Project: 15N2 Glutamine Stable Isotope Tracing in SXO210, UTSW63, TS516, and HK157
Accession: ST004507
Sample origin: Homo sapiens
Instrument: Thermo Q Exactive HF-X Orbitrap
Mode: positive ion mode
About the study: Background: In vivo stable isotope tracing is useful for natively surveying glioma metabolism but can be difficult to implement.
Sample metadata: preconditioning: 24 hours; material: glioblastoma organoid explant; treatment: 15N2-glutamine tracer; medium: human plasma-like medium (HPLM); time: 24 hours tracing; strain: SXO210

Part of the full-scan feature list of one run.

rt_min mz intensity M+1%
12.68 228.231 5.8e4 -
12.68 332.047 5.5e4 -
12.68 314.917 5.0e4 -
12.68 452.319 4.6e4 -
12.70 72.081 1.1e5 -
12.70 225.239 8.2e4 -
12.70 354.284 7.1e4 -
12.70 338.882 6.2e4 -
12.70 143.081 5.6e4 -
12.70 367.910 5.5e4 -
12.70 200.128 5.3e4 -
12.70 239.027 5.3e4 -
12.70 175.129 4.9e4 -
12.70 175.104 4.6e4 -
12.70 389.228 4.1e4 -
12.70 206.066 3.8e4 -
12.74 149.023 1.0e6 -
12.74 122.078 1.4e5 -
12.74 122.057 8.0e4 -
12.74 159.076 4.6e4 -
12.76 162.112 3.3e5 -
12.76 79.990 2.1e5 -
12.76 204.122 1.5e5 -
12.76 133.080 1.3e5 -
12.76 147.076 7.2e4 -
12.76 137.045 5.9e4 -
12.76 197.016 4.5e4 -
12.76 206.991 4.4e4 -
12.76 166.086 4.4e4 -
12.78 156.076 1.5e6 -
12.78 171.149 1.4e6 -
12.78 90.091 1.2e6 -
12.78 181.028 7.0e5 5
12.78 116.070 4.2e5 -
12.78 144.927 3.7e5 -
12.78 90.055 2.8e5 -
12.78 130.097 2.7e5 -
12.78 78.956 2.1e5 -
12.78 176.115 2.0e5 -
12.78 101.071 1.3e5 -
